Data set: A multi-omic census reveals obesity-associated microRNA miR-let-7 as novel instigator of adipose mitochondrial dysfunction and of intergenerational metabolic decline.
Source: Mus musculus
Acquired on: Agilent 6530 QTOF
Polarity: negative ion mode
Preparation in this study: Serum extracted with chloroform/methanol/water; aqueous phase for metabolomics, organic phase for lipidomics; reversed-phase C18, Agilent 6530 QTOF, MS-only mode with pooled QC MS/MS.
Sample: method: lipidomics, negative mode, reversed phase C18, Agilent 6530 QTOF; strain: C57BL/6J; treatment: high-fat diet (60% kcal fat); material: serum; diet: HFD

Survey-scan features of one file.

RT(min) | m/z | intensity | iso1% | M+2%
4.92 | 575.432 | 1.8e3 | - | -
4.92 | 195.085 | 1.6e3 | - | -
4.92 | 998.565 | 1.5e3 | - | -
4.92 | 138.020 | 1.2e3 | - | -
4.93 | 1086.584 | 1.8e3 | 54 | 32
4.93 | 945.565 | 1.6e3 | - | -
4.94 | 827.566 | 1.7e3 | - | -
4.95 | 780.560 | 2.6e3 | 59 | -
4.95 | 819.592 | 1.4e3 | 53 | -
4.95 | 894.555 | 1.2e3 | - | -
4.96 | 775.577 | 1.4e3 | - | -
4.97 | 217.122 | 2.0e3 | - | -
4.97 | 895.565 | 1.1e3 | - | -
4.97 | 994.577 | 1.7e3 | 69 | -
4.98 | 900.570 | 2.9e3 | - | -
4.98 | 971.581 | 2.4e3 | 50 | -
4.98 | 284.265 | 1.4e3 | - | -
4.98 | 280.104 | 1.1e3 | - | -
4.99 | 871.572 | 2.2e3 | - | -
4.99 | 439.378 | 2.0e3 | - | -
4.99 | 1186.570 | 1.2e3 | 61 | -
4.99 | 201.111 | 1.1e3 | - | -
4.99 | 918.556 | 1.1e3 | - | -
5.00 | 1022.564 | 2.0e3 | - | -
5.00 | 1110.587 | 1.7e3 | 70 | 42
5.00 | 876.564 | 1.1e3 | - | -
5.01 | 1029.581 | 2.5e3 | 41 | -
5.01 | 1110.581 | 2.0e3 | 60 | 36
5.01 | 1052.578 | 1.6e3 | 67 | -
5.02 | 121.032 | 1.9e3 | - | -
5.02 | 223.140 | 1.7e3 | - | -
5.02 | 702.546 | 1.5e3 | 50 | -
5.02 | 1104.568 | 1.3e3 | 73 | -
5.02 | 321.000 | 1.3e3 | - | -
5.02 | 224.025 | 3.2e3 | - | -
5.02 | 285.183 | 1.6e3 | - | -
5.03 | 551.032 | 1.5e3 | - | -
5.03 | 219.007 | 1.3e3 | - | -
5.03 | 538.482 | 1.2e3 | - | -
5.04 | 570.509 | 3.3e3 | 36 | -
5.04 | 227.201 | 2.1e3 | - | -
5.04 | 579.404 | 1.4e3 | - | -
5.05 | 852.574 | 2.6e3 | 64 | -
5.05 | 269.247 | 2.3e3 | - | -
5.05 | 253.033 | 1.8e3 | - | -
5.05 | 353.207 | 1.5e3 | - | -
5.05 | 401.140 | 1.3e3 | - | -
5.05 | 234.978 | 1.2e3 | - | -
5.05 | 174.001 | 1.2e3 | - | -
5.07 | 761.591 | 3.2e3 | - | -
5.07 | 1062.582 | 2.5e3 | 61 | -
5.07 | 197.049 | 2.0e3 | - | -
5.07 | 195.082 | 1.6e3 | - | -
5.07 | 726.934 | 1.5e3 | 66 | -
5.07 | 1138.571 | 1.4e3 | 69 | -
5.07 | 253.142 | 1.1e3 | - | -
5.07 | 1056.569 | 2.1e3 | 60 | -
5.08 | 568.493 | 2.9e3 | 46 | -
5.08 | 340.129 | 2.2e3 | - | -
5.08 | 285.181 | 1.4e3 | - | -
5.09 | 1647.990 | 2.6e3 | - | -
5.09 | 983.013 | 1.6e3 | - | -
5.09 | 297.084 | 1.4e3 | - | -
5.09 | 874.546 | 1.3e3 | - | -
5.09 | 410.312 | 1.2e3 | - | -
5.10 | 155.003 | 3.0e3 | - | -
5.10 | 203.029 | 1.8e3 | - | -
5.10 | 212.096 | 1.4e3 | - | -
5.10 | 966.001 | 1.3e3 | - | -
5.10 | 221.009 | 1.1e3 | - | -
5.11 | 156.028 | 1.4e3 | - | -
5.12 | 337.235 | 3.2e3 | - | -
5.12 | 449.150 | 1.7e3 | - | -
5.12 | 1656.140 | 1.6e3 | 108 | 55
5.12 | 844.552 | 1.1e3 | - | -
5.12 | 210.039 | 1.1e3 | - | -
5.12 | 830.571 | 1.4e3 | 69 | -
5.13 | 294.181 | 1.6e3 | - | -
5.13 | 878.590 | 1.5e3 | - | -
5.13 | 1480.887 | 1.2e3 | 93 | -
5.14 | 365.265 | 1.5e3 | - | -
5.14 | 777.548 | 1.3e3 | - | -
5.14 | 212.099 | 1.3e3 | - | -
5.14 | 821.567 | 1.2e3 | - | -
5.14 | 288.018 | 1.1e3 | - | -
5.15 | 135.030 | 1.8e3 | - | -
5.16 | 810.512 | 3.0e3 | 61 | 26
5.16 | 176.056 | 1.4e3 | - | -
5.16 | 832.573 | 1.3e3 | - | -
5.17 | 851.565 | 2.1e3 | - | -
5.18 | 873.582 | 1.3e3 | - | -
5.18 | 104.035 | 1.1e3 | - | -
5.19 | 700.570 | 1.6e3 | 55 | -
5.19 | 728.557 | 1.2e3 | 71 | -
5.20 | 850.562 | 3.3e3 | - | -
5.20 | 901.593 | 2.7e3 | - | -
5.20 | 236.972 | 2.3e3 | - | -
5.20 | 1670.134 | 1.6e3 | 117 | 64
5.20 | 845.574 | 1.3e3 | - | -
5.21 | 778.541 | 1.5e3 | - | -
5.21 | 232.976 | 1.2e3 | - | -
5.22 | 750.511 | 1.2e3 | - | -
5.24 | 292.037 | 2.0e3 | - | -
5.25 | 998.564 | 2.6e3 | 54 | -
5.25 | 421.328 | 1.9e3 | 38 | -
5.25 | 1022.567 | 1.1e3 | - | -
5.26 | 186.039 | 1.6e3 | - | -
5.26 | 101.004 | 1.2e3 | - | -
5.26 | 217.122 | 1.8e3 | - | -
5.27 | 1004.582 | 2.8e3 | 61 | -
5.27 | 155.002 | 2.4e3 | - | -
5.27 | 872.595 | 2.2e3 | - | -
5.27 | 1028.584 | 1.1e3 | 62 | -
5.28 | 365.265 | 1.5e3 | - | -
5.28 | 902.599 | 1.3e3 | - | -
5.29 | 1625.150 | 2.7e3 | - | -
5.29 | 594.508 | 2.7e3 | 48 | -
5.29 | 212.099 | 1.6e3 | - | -
5.29 | 447.345 | 1.5e3 | - | -
5.29 | 309.182 | 1.5e3 | - | -
5.29 | 219.006 | 1.3e3 | - | -
5.30 | 287.993 | 1.5e3 | - | -
5.30 | 288.027 | 1.2e3 | - | -
5.30 | 579.400 | 1.2e3 | - | -
5.30 | 873.598 | 1.1e3 | - | -
5.30 | 772.589 | 1.1e3 | - | -
5.31 | 828.574 | 1.8e3 | - | -
5.31 | 195.083 | 1.4e3 | - | -
5.31 | 655.529 | 1.6e3 | 58 | -
5.31 | 236.974 | 1.2e3 | - | -
5.33 | 744.593 | 2.5e3 | 56 | -
5.33 | 507.359 | 1.1e3 | - | -
5.34 | 269.095 | 1.3e3 | - | -
5.35 | 563.431 | 1.1e3 | - | -
5.36 | 896.574 | 2.6e3 | 53 | -
5.36 | 1650.162 | 2.1e3 | 84 | -
5.36 | 577.447 | 1.9e3 | 54 | -
5.36 | 202.032 | 1.1e3 | - | -
5.36 | 874.578 | 3.0e3 | 54 | 36
5.36 | 742.574 | 2.1e3 | - | -
5.36 | 553.500 | 2.0e3 | - | -
5.36 | 927.596 | 1.4e3 | 53 | -
5.36 | 1674.165 | 1.2e3 | 107 | -
5.37 | 1030.596 | 2.6e3 | 52 | -
5.37 | 511.347 | 1.6e3 | - | -
5.37 | 269.245 | 1.6e3 | - | -
5.37 | 1024.577 | 1.5e3 | 68 | -
5.37 | 732.502 | 1.3e3 | 48 | -
5.37 | 853.582 | 1.1e3 | - | -
5.38 | 920.570 | 2.1e3 | 50 | -
5.38 | 769.557 | 2.0e3 | - | -
5.38 | 844.832 | 1.8e3 | - | -
5.38 | 844.921 | 1.1e3 | - | -
5.39 | 644.545 | 2.1e3 | 41 | -
5.39 | 720.497 | 1.1e3 | 60 | -
5.40 | 668.509 | 1.8e3 | 53 | -
5.41 | 195.087 | 1.2e3 | - | -
5.41 | 282.254 | 1.6e3 | - | -
5.41 | 579.395 | 1.4e3 | - | -
5.41 | 927.594 | 1.2e3 | - | -
5.41 | 612.519 | 1.1e3 | - | -
5.42 | 655.423 | 3.1e3 | 48 | 16
5.42 | 1000.580 | 2.2e3 | 65 | -
5.42 | 1652.169 | 1.1e3 | - | -
5.43 | 1626.160 | 1.7e3 | 90 | -
5.43 | 1088.598 | 1.5e3 | 54 | -
5.44 | 203.030 | 1.7e3 | - | -
5.44 | 309.182 | 1.4e3 | - | -
5.44 | 1082.584 | 1.2e3 | 60 | -
5.44 | 297.086 | 1.2e3 | - | -
5.45 | 912.594 | 2.1e3 | 58 | -
5.45 | 253.032 | 1.5e3 | - | -
5.46 | 113.071 | 1.7e3 | - | -
5.46 | 292.031 | 1.6e3 | - | -
5.47 | 815.627 | 2.7e3 | - | -
5.47 | 770.520 | 2.2e3 | 60 | -
5.47 | 269.247 | 2.0e3 | - | -
5.47 | 269.091 | 1.7e3 | - | -
5.48 | 195.083 | 1.4e3 | - | -
5.48 | 219.004 | 1.3e3 | - | -
5.48 | 1602.166 | 1.3e3 | 99 | 55
5.48 | 722.508 | 1.2e3 | - | -
5.49 | 579.404 | 1.2e3 | - | -
5.50 | 800.582 | 1.8e3 | 57 | -
5.50 | 886.574 | 1.1e3 | - | -
5.51 | 288.027 | 1.2e3 | - | -
5.52 | 155.001 | 2.5e3 | - | -
5.52 | 287.993 | 1.4e3 | - | -
5.52 | 1661.173 | 1.3e3 | 66 | -
5.52 | 219.007 | 1.1e3 | - | -
5.53 | 804.579 | 2.9e3 | 54 | -
5.54 | 794.554 | 3.1e3 | - | -
5.54 | 871.541 | 3.0e3 | - | -
5.54 | 802.594 | 2.1e3 | - | -
5.55 | 916.597 | 1.5e3 | - | -
5.55 | 796.550 | 1.5e3 | - | -
5.55 | 292.034 | 1.5e3 | - | -
5.55 | 936.595 | 1.4e3 | - | -
5.55 | 876.554 | 1.3e3 | 71 | -
5.55 | 186.040 | 1.5e3 | - | -
